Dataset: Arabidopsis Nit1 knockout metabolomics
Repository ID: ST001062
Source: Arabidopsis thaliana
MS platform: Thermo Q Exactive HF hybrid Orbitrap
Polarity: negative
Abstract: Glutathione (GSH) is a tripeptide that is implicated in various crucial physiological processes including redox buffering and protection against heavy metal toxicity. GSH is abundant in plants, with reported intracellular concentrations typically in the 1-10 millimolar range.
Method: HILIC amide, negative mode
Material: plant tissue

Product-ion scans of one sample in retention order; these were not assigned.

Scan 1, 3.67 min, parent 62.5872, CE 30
mz,intensity
61.987,999
62.984,26
62.991,7

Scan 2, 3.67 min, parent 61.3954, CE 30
mz,intensity
61.853,999
61.397,346
61.393,203
61.578,164
61.421,68

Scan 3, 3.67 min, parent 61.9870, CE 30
mz,intensity
61.987,999

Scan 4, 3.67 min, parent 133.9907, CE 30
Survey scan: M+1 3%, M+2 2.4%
mz,intensity
80.964,999
133.991,209

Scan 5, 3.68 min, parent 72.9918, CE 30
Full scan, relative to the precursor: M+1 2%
mz,intensity
72.992,999

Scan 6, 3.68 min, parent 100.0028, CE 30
mz,intensity
72.992,999

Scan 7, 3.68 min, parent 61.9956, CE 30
mz,intensity
61.987,999

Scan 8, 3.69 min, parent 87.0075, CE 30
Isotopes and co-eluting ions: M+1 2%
mz,intensity
87.008,999
84.556,40
50.983,32
67.366,32

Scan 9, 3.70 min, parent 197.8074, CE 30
mz,intensity
197.807,999
162.838,792
160.841,292
61.987,65
154.031,41

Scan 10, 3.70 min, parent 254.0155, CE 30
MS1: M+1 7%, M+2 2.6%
mz,intensity
61.987,999

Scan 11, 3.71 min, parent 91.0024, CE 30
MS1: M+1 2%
mz,intensity
59.177,999
88.321,975

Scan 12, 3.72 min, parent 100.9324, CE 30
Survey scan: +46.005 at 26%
mz,intensity
100.932,999
73.028,27
59.013,20
73.995,20

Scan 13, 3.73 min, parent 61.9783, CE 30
mz,intensity
61.987,999

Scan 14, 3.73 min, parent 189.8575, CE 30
mz,intensity
143.864,999
161.875,476
61.987,182
189.857,160
117.914,68

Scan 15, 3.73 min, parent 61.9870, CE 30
mz,intensity
61.987,999

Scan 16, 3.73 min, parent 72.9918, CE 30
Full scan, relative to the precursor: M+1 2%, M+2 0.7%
mz,intensity
72.992,999

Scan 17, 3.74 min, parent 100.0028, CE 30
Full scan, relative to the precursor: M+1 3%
mz,intensity
72.992,999

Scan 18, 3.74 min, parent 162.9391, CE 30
mz,intensity
61.987,999
59.013,72

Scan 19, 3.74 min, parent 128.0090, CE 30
mz,intensity
128.010,999
82.028,353
66.886,200

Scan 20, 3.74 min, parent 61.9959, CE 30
mz,intensity
61.987,999

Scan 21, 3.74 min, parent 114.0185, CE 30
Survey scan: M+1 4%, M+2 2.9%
mz,intensity
87.008,999
98.286,78

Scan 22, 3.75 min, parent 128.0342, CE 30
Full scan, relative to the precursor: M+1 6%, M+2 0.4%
mz,intensity
128.034,999
82.029,21

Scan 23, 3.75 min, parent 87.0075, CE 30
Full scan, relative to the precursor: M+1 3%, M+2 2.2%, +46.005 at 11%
mz,intensity
87.008,999
59.013,52
59.888,41
78.294,40

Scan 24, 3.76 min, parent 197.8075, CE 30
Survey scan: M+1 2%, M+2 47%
mz,intensity
197.807,999
162.838,830
160.841,306
61.987,22

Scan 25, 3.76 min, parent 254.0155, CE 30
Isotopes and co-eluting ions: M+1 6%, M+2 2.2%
mz,intensity
61.987,999

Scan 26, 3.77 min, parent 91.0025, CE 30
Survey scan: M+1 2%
mz,intensity
75.022,999
63.837,963

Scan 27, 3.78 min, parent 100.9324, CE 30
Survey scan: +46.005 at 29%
mz,intensity
100.932,999
73.028,67
73.995,34
59.012,19

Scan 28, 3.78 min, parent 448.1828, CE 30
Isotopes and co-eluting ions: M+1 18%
mz,intensity
61.987,999

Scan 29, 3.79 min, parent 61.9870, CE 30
mz,intensity
61.987,999

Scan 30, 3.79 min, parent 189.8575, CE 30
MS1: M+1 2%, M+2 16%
mz,intensity
143.864,999
161.875,490
189.858,167
61.987,165
117.914,65

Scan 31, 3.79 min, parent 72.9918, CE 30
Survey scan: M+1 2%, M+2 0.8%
mz,intensity
72.992,999
73.028,17

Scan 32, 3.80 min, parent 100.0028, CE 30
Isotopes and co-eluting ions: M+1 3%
mz,intensity
72.992,999

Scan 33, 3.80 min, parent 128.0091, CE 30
mz,intensity
128.011,999
82.029,614

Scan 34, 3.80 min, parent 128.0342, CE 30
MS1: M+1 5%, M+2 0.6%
mz,intensity
128.034,999
82.029,25

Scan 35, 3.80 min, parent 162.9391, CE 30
mz,intensity
61.987,999
59.013,90
71.013,23
91.054,20

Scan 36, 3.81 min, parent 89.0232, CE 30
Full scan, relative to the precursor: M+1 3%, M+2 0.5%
mz,intensity
89.023,999
71.013,45
87.008,20
66.070,10
61.036,9

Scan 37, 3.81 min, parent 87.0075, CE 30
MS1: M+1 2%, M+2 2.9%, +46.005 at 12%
mz,intensity
87.008,999
72.262,47
50.367,43
62.890,38
64.224,35

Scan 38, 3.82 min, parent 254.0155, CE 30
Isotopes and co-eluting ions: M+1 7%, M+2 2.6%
mz,intensity
61.987,999

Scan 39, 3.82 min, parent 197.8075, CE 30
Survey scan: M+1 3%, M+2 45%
mz,intensity
197.808,999
162.838,856
160.841,316

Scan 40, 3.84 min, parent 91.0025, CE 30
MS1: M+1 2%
mz,intensity
65.522,999

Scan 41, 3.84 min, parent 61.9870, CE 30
mz,intensity
61.987,999

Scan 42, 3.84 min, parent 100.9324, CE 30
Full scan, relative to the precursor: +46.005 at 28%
mz,intensity
100.932,999
73.028,56
59.013,26
72.992,16
66.030,14

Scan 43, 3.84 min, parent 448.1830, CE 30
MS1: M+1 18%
mz,intensity
61.987,999

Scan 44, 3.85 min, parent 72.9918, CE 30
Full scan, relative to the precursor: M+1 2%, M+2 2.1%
mz,intensity
72.992,999
73.028,552

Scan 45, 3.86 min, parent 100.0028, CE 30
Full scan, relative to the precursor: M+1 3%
mz,intensity
72.992,999

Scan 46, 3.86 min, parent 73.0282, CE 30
mz,intensity
72.992,999
73.028,959

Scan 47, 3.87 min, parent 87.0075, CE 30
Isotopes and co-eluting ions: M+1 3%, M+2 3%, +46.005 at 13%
mz,intensity
87.008,999

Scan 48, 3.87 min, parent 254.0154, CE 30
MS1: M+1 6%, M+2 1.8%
mz,intensity
61.987,999
173.008,21

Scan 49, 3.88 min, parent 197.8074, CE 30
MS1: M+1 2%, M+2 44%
mz,intensity
197.808,999
162.838,891
160.841,332

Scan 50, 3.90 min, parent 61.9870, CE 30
mz,intensity
61.987,999

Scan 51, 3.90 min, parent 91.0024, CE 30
mz,intensity
77.760,999
65.159,976
74.743,972
79.479,923
58.022,906

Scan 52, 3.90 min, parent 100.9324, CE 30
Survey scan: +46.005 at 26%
mz,intensity
100.932,999
73.028,38
71.013,22
59.012,22
50.979,18
51.900,18

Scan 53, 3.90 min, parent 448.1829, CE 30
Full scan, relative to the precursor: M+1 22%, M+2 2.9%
mz,intensity
61.987,999

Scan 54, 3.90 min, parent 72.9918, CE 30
mz,intensity
73.028,999
72.992,280

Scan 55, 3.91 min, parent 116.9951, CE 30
mz,intensity
73.028,999
99.008,96

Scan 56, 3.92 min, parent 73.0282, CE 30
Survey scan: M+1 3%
mz,intensity
73.028,999
72.992,220

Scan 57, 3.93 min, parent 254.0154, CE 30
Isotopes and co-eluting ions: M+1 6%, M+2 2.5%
mz,intensity
61.987,999

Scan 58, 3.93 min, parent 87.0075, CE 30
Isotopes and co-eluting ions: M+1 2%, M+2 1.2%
mz,intensity
87.008,999
81.342,36
68.373,33

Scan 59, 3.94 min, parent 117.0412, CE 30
mz,intensity
73.028,999
99.008,93

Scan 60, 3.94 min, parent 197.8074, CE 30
mz,intensity
197.807,999
162.838,865
160.841,333

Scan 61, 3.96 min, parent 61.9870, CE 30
mz,intensity
61.987,999

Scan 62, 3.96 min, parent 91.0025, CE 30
mz,intensity
70.397,999
54.072,895
64.408,881

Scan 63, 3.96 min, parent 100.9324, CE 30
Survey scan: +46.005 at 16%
mz,intensity
100.932,999
73.028,67
59.013,22
73.995,19

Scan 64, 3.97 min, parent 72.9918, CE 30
mz,intensity
73.028,999
72.992,243

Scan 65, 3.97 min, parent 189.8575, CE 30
mz,intensity
143.864,999
161.875,445
61.987,152
189.858,139
117.914,41

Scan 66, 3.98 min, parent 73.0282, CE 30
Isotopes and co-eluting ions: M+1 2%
mz,intensity
73.028,999
71.092,6

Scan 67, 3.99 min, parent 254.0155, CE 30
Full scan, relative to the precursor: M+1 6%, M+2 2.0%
mz,intensity
61.987,999

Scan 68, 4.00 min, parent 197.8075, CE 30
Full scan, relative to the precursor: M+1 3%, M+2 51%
mz,intensity
197.807,999
162.838,922
160.841,352

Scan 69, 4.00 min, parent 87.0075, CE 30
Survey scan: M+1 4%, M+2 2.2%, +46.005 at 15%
mz,intensity
87.008,999
67.144,64
67.919,63

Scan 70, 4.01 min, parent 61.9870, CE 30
mz,intensity
61.987,999

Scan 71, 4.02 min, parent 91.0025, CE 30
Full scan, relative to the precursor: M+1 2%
mz,intensity
62.314,999
62.277,979
55.996,934
51.782,870
57.494,830

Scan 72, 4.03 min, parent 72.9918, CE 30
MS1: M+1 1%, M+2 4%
mz,intensity
72.992,999
63.050,12

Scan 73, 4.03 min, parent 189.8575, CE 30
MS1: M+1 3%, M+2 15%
mz,intensity
143.864,999
161.875,454
61.987,158
189.858,146
117.914,51

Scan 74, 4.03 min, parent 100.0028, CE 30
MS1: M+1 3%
mz,intensity
72.992,999

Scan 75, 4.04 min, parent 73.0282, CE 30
mz,intensity
73.028,999
72.992,780

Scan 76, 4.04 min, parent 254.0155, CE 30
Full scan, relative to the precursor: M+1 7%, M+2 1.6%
mz,intensity
61.987,999

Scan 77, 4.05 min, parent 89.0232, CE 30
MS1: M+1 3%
mz,intensity
89.023,999
71.013,43
59.013,23

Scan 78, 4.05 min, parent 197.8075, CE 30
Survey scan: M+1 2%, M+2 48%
mz,intensity
197.808,999
162.838,830
160.841,300

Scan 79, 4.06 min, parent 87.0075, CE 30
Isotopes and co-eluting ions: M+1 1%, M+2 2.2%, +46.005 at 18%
mz,intensity
87.008,999
65.662,54

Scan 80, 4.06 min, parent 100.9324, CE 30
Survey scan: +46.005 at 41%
mz,intensity
100.932,999
73.028,83
58.041,21
50.048,20

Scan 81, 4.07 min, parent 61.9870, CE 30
mz,intensity
61.987,999

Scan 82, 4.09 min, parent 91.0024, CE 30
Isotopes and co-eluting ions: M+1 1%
mz,intensity
73.763,999
72.106,891

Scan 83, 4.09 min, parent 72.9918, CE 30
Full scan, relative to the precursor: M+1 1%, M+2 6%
mz,intensity
72.992,999
62.154,12
56.430,11
55.510,11

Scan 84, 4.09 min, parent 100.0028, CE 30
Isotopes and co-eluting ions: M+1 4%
mz,intensity
72.992,999

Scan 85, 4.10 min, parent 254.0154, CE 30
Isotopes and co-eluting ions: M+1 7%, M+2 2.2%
mz,intensity
61.987,999

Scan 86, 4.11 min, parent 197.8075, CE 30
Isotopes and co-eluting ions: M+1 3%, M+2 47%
mz,intensity
197.808,999
162.838,925
160.841,345

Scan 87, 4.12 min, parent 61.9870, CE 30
mz,intensity
61.987,999

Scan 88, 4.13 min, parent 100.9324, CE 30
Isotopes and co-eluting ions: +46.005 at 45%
mz,intensity
100.932,999
73.028,44
59.012,33

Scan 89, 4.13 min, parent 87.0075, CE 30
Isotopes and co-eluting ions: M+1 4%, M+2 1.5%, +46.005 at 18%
mz,intensity
87.007,999
63.664,73
70.742,64
74.973,63
61.460,61
64.651,58

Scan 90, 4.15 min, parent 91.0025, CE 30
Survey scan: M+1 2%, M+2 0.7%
mz,intensity
59.599,999
82.911,848

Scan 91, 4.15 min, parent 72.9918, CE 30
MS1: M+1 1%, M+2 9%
mz,intensity
72.992,999
65.192,19
59.339,14

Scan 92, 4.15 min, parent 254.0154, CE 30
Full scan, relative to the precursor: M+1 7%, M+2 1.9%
mz,intensity
61.987,999

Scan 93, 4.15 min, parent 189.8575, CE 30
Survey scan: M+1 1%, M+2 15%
mz,intensity
143.864,999
161.875,458
61.987,160
189.857,140
117.914,56

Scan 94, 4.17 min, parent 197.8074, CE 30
mz,intensity
197.808,999
162.838,816
160.841,287
154.050,39

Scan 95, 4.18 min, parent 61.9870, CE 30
mz,intensity
61.987,999

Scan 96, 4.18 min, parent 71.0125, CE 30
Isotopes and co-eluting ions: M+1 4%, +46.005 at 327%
mz,intensity
71.013,999
53.002,110
68.997,36

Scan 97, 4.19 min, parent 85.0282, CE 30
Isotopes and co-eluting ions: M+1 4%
mz,intensity
55.018,999
57.033,500
85.028,331
64.618,58
59.457,57
69.396,57

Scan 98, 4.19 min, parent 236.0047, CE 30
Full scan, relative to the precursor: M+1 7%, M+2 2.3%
mz,intensity
61.987,999
142.998,106

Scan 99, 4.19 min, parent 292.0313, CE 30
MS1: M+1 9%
mz,intensity
72.992,999
100.003,703

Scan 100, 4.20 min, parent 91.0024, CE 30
mz,intensity
52.323,999
59.747,897
53.927,877
62.085,811
